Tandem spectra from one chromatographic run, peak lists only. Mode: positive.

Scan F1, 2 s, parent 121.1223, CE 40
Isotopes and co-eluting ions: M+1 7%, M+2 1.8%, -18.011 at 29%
m/e, intensity
65.040, 100
93.070, 78
103.055, 50
105.070, 70

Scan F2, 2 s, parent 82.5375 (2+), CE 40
m/e, intensity
55.055, 26
62.024, 45
62.525, 8
63.023, 4
71.030, 100
71.530, 18
72.028, 14
80.035, 4
100.025, 10

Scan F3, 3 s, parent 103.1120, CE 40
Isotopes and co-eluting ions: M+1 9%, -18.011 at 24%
m/e, intensity
58.066, 19
62.024, 27
71.029, 100
80.035, 7
82.015, 28
84.960, 36
100.025, 29

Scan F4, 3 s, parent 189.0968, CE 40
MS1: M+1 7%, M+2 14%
m/e, intensity
68.983, 53
69.983, 5
86.993, 100
87.994, 13
105.003, 83
106.004, 10
123.014, 5
124.014, 2
129.040, 3
147.050, 39
148.051, 8
165.061, 7

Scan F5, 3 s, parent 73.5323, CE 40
m/e, intensity
55.018, 6
55.055, 100
56.050, 15
56.058, 6
57.034, 8
60.636, 3
61.011, 30
62.024, 35
62.990, 9
71.030, 98
71.530, 20
72.028, 9

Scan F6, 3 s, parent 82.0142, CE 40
m/e, intensity
55.055, 24
56.965, 3
62.024, 43
71.029, 100
80.035, 4
82.014, 11

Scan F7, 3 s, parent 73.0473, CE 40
m/e, intensity
55.018, 5
55.055, 95
56.050, 11
56.058, 5
57.034, 7
60.356, 3
61.011, 28
62.024, 25
62.524, 3
62.990, 9
71.030, 93
71.530, 14
73.047, 100

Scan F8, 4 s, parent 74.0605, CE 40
m/e, intensity
56.050, 4
56.058, 2
56.965, 2
57.034, 6
58.029, 1
62.024, 9
62.525, 2
63.023, 1
71.029, 24
71.530, 4
72.028, 4
74.060, 100

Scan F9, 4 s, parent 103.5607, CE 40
m/e, intensity
58.066, 39
62.025, 34
62.991, 11
69.086, 9
71.030, 100
72.028, 17
80.093, 9
82.014, 26
84.960, 34
100.025, 34

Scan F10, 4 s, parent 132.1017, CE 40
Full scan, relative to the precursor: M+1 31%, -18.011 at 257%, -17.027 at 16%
m/e, intensity
86.097, 94
90.904, 100
91.055, 11
105.070, 33

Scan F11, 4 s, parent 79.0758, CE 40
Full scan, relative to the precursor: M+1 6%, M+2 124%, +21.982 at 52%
m/e, intensity
50.017, 6
53.003, 23
53.039, 100
55.768, 6
56.965, 30
60.319, 6
60.987, 8
61.011, 18
63.998, 42
77.039, 13

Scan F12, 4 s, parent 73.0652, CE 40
m/e, intensity
53.039, 4
55.018, 6
55.055, 100
55.855, 3
56.050, 10
56.058, 3
57.034, 6
58.024, 4
58.042, 4
61.011, 28
62.024, 32
62.525, 3
62.990, 7
70.527, 3
71.030, 98
71.530, 7
73.065, 49

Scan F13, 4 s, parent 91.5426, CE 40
m/e, intensity
56.966, 9
65.039, 21
66.022, 3
71.030, 7
72.938, 28
73.047, 100
74.048, 5
82.014, 12

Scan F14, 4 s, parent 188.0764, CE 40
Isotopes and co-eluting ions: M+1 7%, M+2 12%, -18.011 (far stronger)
m/e, intensity
68.983, 57
82.014, 2
86.993, 100
105.003, 78
110.009, 5
123.013, 5
128.019, 10
129.040, 4
146.031, 3
147.050, 41
165.062, 6

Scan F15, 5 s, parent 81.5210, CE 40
m/e, intensity
53.039, 5
56.965, 3
62.024, 40
71.030, 100
79.055, 18

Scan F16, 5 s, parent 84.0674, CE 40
m/e, intensity
53.003, 9
54.019, 3
55.055, 6
56.050, 16
56.058, 12
56.965, 9
59.964, 2
63.023, 41
67.055, 5
71.952, 4
72.028, 100

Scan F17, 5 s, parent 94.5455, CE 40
m/e, intensity
62.024, 32
63.023, 5
67.055, 6
71.030, 100
72.028, 17
80.035, 5
82.014, 6

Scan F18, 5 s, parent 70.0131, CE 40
m/e, intensity
53.003, 34
53.406, 21
56.965, 100
62.024, 79

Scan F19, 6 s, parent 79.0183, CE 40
m/e, intensity
53.003, 24
53.039, 100
56.965, 31
60.987, 10
61.011, 23
63.998, 44
77.039, 20
79.022, 68

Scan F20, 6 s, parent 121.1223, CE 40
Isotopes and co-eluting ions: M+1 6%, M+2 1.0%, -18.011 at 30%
m/e, intensity
56.965, 49
65.039, 94
79.054, 54
93.070, 100
105.070, 53
107.071, 45

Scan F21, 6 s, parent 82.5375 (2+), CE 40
m/e, intensity
55.055, 29
62.024, 45
62.525, 8
63.023, 6
71.030, 100
71.530, 17
72.028, 13
80.035, 3
100.025, 11

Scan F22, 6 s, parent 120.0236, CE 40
m/e, intensity
65.039, 85
91.054, 42
92.058, 91
93.070, 80
103.055, 100
120.023, 48

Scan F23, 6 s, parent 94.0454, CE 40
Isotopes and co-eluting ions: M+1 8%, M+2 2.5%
m/e, intensity
62.024, 38
63.023, 5
67.055, 6
71.030, 100
72.028, 14
80.035, 3
82.014, 7

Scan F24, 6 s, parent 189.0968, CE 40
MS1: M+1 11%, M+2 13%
m/e, intensity
68.983, 51
69.984, 6
86.993, 100
87.994, 11
105.003, 80
106.005, 9
123.013, 4
129.040, 3
147.024, 2
147.050, 38
148.051, 5
165.061, 6

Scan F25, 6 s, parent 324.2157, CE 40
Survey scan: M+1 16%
m/e, intensity
62.832, 89
79.667, 99
170.242, 100
241.112, 92
278.050, 86

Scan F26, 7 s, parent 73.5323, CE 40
m/e, intensity
53.039, 7
55.018, 5
55.055, 100
56.050, 15
56.058, 9
57.034, 9
58.042, 4
61.011, 22
62.024, 35
62.525, 5
62.990, 7
71.030, 96
71.530, 15
72.029, 13

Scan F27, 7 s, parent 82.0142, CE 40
m/e, intensity
55.055, 20
56.965, 3
62.024, 46
71.030, 100
80.035, 4
82.014, 11

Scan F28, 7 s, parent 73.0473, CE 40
m/e, intensity
51.373, 3
53.039, 4
55.018, 5
55.055, 85
56.050, 10
56.058, 5
57.034, 4
58.042, 3
61.011, 22
62.024, 28
62.990, 7
71.030, 85
71.530, 9
73.047, 100

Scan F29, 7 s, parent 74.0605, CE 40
m/e, intensity
56.050, 5
56.058, 1
56.965, 3
57.034, 6
58.029, 1
62.024, 12
62.525, 3
63.023, 1
71.030, 28
71.530, 5
72.028, 4
74.060, 100

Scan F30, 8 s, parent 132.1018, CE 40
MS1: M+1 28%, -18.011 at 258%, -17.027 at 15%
m/e, intensity
86.097, 93
90.903, 100
91.055, 11
105.070, 38

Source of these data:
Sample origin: Homo sapiens
Instrument: Thermo Q Exactive HF-X Orbitrap
Study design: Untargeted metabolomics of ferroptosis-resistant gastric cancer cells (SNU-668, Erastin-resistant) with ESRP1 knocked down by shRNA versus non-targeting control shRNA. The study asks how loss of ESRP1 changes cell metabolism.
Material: gastric cancer cells
Method: positive ion mode
Strain: SNU-668 Erastin-resistant
Genotype: non-targeting control shRNA
Run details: treatment: Control
Study: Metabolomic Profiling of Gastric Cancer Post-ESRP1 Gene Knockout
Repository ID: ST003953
